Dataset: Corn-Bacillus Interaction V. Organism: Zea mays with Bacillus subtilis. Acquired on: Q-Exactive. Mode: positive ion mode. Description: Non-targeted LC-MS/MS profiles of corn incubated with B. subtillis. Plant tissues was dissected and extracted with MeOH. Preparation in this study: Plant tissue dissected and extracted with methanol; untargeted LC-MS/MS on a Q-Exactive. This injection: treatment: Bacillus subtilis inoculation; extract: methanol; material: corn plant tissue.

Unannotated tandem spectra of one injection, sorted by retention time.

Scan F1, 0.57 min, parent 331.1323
m/z = 86.0975, 139.0406, 151.0412, 157.1358, 169.0474, 170.0838, 171.0640, 185.0420, 308.9049, 331.1356
I = 5.6, 4.4, 4.7, 6.1, 57.5, 5.4, 17.1, 10.2, 7.6, 100.0

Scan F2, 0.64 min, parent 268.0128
m/z = 116.9663, 130.9819, 147.0441, 148.0475, 155.0017, 158.9968, 173.0123, 175.0281, 182.9993, 186.9915, 201.0070, 204.1022, 205.0021, 205.1054, 219.0178, 237.0285, 244.9969, 263.0074
I = 18.5, 47.5, 26.0, 18.4, 37.6, 13.6, 75.7, 15.1, 14.1, 45.3, 42.7, 29.9, 26.1, 30.2, 63.2, 17.1, 80.0, 100.0

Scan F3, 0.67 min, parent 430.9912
m/z = 90.9478, 104.9634, 122.9739, 170.9740, 172.9898, 184.9532, 187.0080, 188.9846, 198.9688, 201.0068, 202.9640, 216.9797, 219.0178, 242.9586, 244.9969, 263.0071, 266.9950, 310.9843
I = 32.2, 61.1, 28.3, 51.0, 78.6, 28.4, 20.7, 29.7, 24.9, 38.9, 22.6, 100.0, 53.0, 22.1, 54.2, 73.8, 26.3, 24.9

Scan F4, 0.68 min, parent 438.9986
m/z = 116.9663, 130.9820, 139.0026, 139.0407, 144.9976, 145.9998, 196.9923, 211.0081, 220.9925, 224.9889, 239.0031, 250.9665, 264.9821, 265.9839, 266.9799, 268.9770, 282.9926, 283.9950
I = 17.5, 47.8, 9.9, 5.5, 100.0, 8.5, 22.5, 14.9, 16.8, 9.5, 19.3, 23.3, 71.6, 14.7, 6.2, 19.7, 56.2, 10.3

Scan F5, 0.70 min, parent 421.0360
m/z = 139.0027, 153.0185, 157.0151, 171.0311, 179.0318, 189.0136, 207.0248, 218.9887, 233.0037, 234.0101, 251.0146, 259.0237, 302.9785, 312.9969, 369.0107, 371.0058, 373.0049, 389.0163
I = 22.2, 15.5, 6.0, 4.9, 12.2, 19.8, 44.0, 8.4, 100.0, 7.9, 18.8, 6.3, 8.1, 5.2, 7.0, 6.4, 5.5, 5.4

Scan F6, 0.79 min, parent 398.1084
m/z = 129.0563, 145.0285, 177.0547, 178.0578, 219.0179, 237.0323, 353.0546
I = 4.3, 30.4, 100.0, 11.3, 6.9, 4.6, 5.9

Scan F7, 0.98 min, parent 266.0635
m/z = 84.9606, 98.9763, 116.9871, 136.0770, 147.0442, 158.9978, 166.0514, 177.0085, 177.0547, 192.9119, 204.1022, 205.1085, 220.9073, 234.0401, 237.9112, 244.8881, 266.0632
I = 14.7, 4.7, 6.2, 5.5, 59.3, 4.8, 4.6, 4.8, 20.7, 4.5, 100.0, 15.5, 7.7, 6.1, 9.8, 6.8, 35.9

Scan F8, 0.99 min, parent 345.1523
m/z = 102.0925, 125.0612, 130.0665, 132.0458, 138.0550, 142.0342, 166.0500, 170.0272, 185.0802, 196.0429, 198.0251, 203.0557, 210.0219, 242.0483, 259.1195, 284.1192, 297.0564, 302.1295
I = 27.9, 11.4, 9.5, 21.0, 53.0, 19.9, 93.3, 100.0, 10.4, 90.4, 25.6, 23.7, 59.9, 83.7, 34.2, 11.0, 11.4, 44.6

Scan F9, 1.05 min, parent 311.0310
m/z = 97.0657, 115.0767, 132.0460, 133.0877, 149.0230, 151.0407, 185.0447, 248.9043, 266.9137, 283.0394, 288.9320
I = 4.5, 100.0, 20.0, 21.4, 6.7, 6.2, 12.4, 14.7, 6.9, 5.4, 18.0

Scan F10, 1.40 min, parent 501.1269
m/z = 76.0223, 89.9248, 104.0172, 138.0563, 140.0682, 143.0290, 166.0519, 189.0356, 226.9116, 229.8312, 266.1449, 386.0287
I = 8.5, 4.1, 8.7, 8.1, 100.0, 18.9, 5.3, 59.3, 4.7, 4.9, 4.6, 5.7

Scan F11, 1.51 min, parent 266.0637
m/z = 105.0347, 120.0808, 135.0433, 147.0442, 148.0494, 179.0312, 204.1020, 205.1057, 220.9095, 266.0635
I = 8.6, 10.5, 7.0, 50.1, 6.6, 27.1, 100.0, 18.4, 8.5, 38.5

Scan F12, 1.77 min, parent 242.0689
m/z = 98.9764, 116.9860, 138.0550, 153.0439, 158.9965, 166.0499, 177.0074, 181.0392, 194.0087, 196.0605, 197.0120, 197.0638, 209.0319, 210.0349, 215.0228, 224.0555, 225.0584
I = 6.2, 5.6, 5.9, 5.0, 6.1, 18.7, 5.9, 7.3, 13.1, 45.6, 27.3, 4.9, 33.3, 4.4, 11.0, 100.0, 13.6

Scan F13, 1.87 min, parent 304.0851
m/z = 81.0341, 85.0294, 109.0296, 127.0405, 150.9935, 169.0496, 197.0286, 200.0137, 215.0373, 216.0444, 264.9877
I = 4.4, 4.0, 12.3, 12.1, 8.8, 41.9, 4.7, 34.1, 100.0, 12.0, 5.8

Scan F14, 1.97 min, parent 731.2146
m/z = 150.0550, 166.0500, 178.0499, 179.0534, 194.0448, 196.0605, 212.0553
I = 9.9, 20.4, 100.0, 10.5, 23.0, 26.5, 9.9

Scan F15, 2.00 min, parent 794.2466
m/z = 85.0285, 153.0544, 166.0499, 181.0369, 194.0448, 196.0604, 197.0638, 212.0553, 224.0555, 225.0592, 242.0659, 243.0690
I = 4.3, 4.7, 18.3, 10.7, 19.4, 60.3, 5.8, 12.0, 100.0, 12.4, 53.8, 6.5

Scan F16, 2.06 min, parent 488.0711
m/z = 98.9763, 128.9869, 140.0698, 162.9942, 219.0217, 282.0327, 284.0438, 300.0388, 302.0540, 312.0438, 318.0538, 322.0286, 324.0387, 340.0348, 342.0500, 343.0580, 358.0510, 382.0514
I = 21.2, 13.3, 25.0, 15.6, 13.0, 20.6, 96.0, 100.0, 64.1, 16.3, 15.7, 18.1, 74.7, 36.4, 72.4, 13.0, 17.2, 16.0

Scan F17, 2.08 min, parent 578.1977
m/z = 130.0653, 140.0706, 145.0760, 150.0550, 157.0761, 203.0815, 204.0852, 214.0713, 325.1179, 342.1451, 343.1481, 578.1922
I = 4.6, 7.9, 4.2, 4.4, 30.2, 100.0, 12.6, 6.0, 11.1, 24.6, 6.3, 4.9

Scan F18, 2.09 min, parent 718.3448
m/z = 98.0966, 155.1180, 229.2019, 251.0707, 265.0856, 464.2544, 493.2811, 494.2838, 495.2848
I = 5.9, 12.3, 7.5, 7.2, 18.4, 5.7, 100.0, 38.7, 4.9

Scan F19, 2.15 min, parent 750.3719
m/z = 98.0965, 155.1180, 229.2027, 251.0705, 265.0858, 464.2533, 493.2807, 494.2837, 495.2863
I = 4.8, 9.3, 5.4, 6.0, 18.1, 5.3, 100.0, 35.2, 4.5

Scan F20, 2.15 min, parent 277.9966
m/z = 84.9598, 86.0966, 102.9703, 120.9809, 147.0826, 149.0256, 192.0658, 248.0569
I = 100.0, 21.3, 22.6, 12.1, 5.4, 5.4, 4.3, 10.0

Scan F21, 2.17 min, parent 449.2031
m/z = 119.0504, 124.0409, 205.0894, 209.0819, 215.1256, 268.9944, 287.0585, 287.1162, 287.1461, 288.1494, 289.1462, 327.0059, 363.0365, 449.1989
I = 4.0, 4.1, 5.0, 6.5, 10.4, 7.9, 5.0, 4.9, 100.0, 14.7, 8.3, 5.7, 7.6, 23.7

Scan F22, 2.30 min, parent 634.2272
m/z = 93.0336, 106.0413, 121.0649, 125.0598, 149.0598, 150.0652, 153.0911, 177.0548, 181.0860, 198.0529, 209.0810, 210.0845, 216.0634
I = 10.8, 5.6, 10.6, 7.3, 36.1, 4.1, 11.6, 32.1, 29.2, 9.4, 100.0, 16.7, 26.0

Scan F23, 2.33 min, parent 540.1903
m/z = 93.0336, 106.0413, 121.0648, 125.0598, 149.0598, 150.0633, 153.0911, 177.0547, 178.0584, 181.0859, 182.0895, 209.0809, 210.0843, 223.0424
I = 13.6, 9.5, 14.7, 8.4, 43.5, 4.0, 14.5, 36.0, 4.3, 33.1, 4.0, 100.0, 13.8, 6.3

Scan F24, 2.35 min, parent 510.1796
m/z = 85.0292, 93.0336, 106.0414, 121.0663, 125.0600, 137.0613, 149.0598, 150.0651, 153.0910, 177.0547, 181.0861, 193.0344, 209.0810, 210.0846
I = 4.2, 14.8, 7.5, 11.6, 9.4, 4.3, 38.3, 6.3, 13.4, 30.7, 31.2, 6.4, 100.0, 14.5

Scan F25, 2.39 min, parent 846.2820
m/z = 95.0105, 96.0182, 97.0261, 113.0210, 125.0210, 127.0369, 128.0445, 141.0524, 157.0495, 158.0555, 169.0473, 185.0421, 186.0500, 230.0421, 231.0475, 379.0876, 380.0919, 410.1057
I = 6.3, 9.3, 7.5, 7.8, 6.6, 6.6, 6.6, 7.9, 9.4, 5.1, 14.6, 31.8, 7.2, 4.2, 30.2, 100.0, 21.3, 13.7

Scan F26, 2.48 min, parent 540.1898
m/z = 93.0336, 106.0425, 121.0649, 125.0597, 140.0703, 149.0598, 150.0653, 153.0910, 177.0547, 181.0860, 209.0809, 210.0843
I = 12.6, 7.1, 14.8, 7.2, 4.2, 38.8, 5.3, 14.5, 38.8, 30.0, 100.0, 15.5

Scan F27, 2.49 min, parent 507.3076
m/z = 106.0287, 124.0394, 147.0441, 196.0634, 224.0553, 268.0815, 273.1670, 274.1747, 345.1887, 346.1920, 507.3051
I = 7.0, 16.8, 7.2, 4.8, 20.0, 12.6, 28.8, 4.4, 100.0, 20.9, 6.4

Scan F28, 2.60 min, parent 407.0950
m/z = 86.0972, 120.0819, 136.0769, 159.0419, 185.0436, 227.0526, 247.0968, 271.0422, 272.0453, 287.2010, 363.1093, 407.0929
I = 10.9, 4.1, 4.2, 26.6, 4.6, 18.9, 9.0, 100.0, 18.0, 5.1, 4.4, 38.3

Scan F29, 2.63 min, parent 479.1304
m/z = 81.0336, 106.0288, 109.0285, 110.0613, 124.0394, 125.0442, 127.0405, 149.0614, 166.0499, 167.0556, 177.0572, 181.0882, 194.0448, 195.0509, 209.0807, 250.0753, 268.0811, 269.0890
I = 13.1, 36.4, 13.5, 9.8, 100.0, 6.7, 8.7, 5.7, 43.5, 5.9, 7.0, 6.0, 73.3, 8.7, 19.7, 14.0, 55.2, 10.2

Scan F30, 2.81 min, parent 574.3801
m/z = 81.0706, 115.0762, 117.0910, 140.0681, 175.1331, 233.1785, 251.1877, 293.0870, 309.2297, 325.1100, 367.2691, 368.2790, 447.3480
I = 5.8, 4.5, 100.0, 56.4, 43.4, 19.8, 6.3, 4.3, 5.2, 7.1, 80.0, 18.5, 5.4
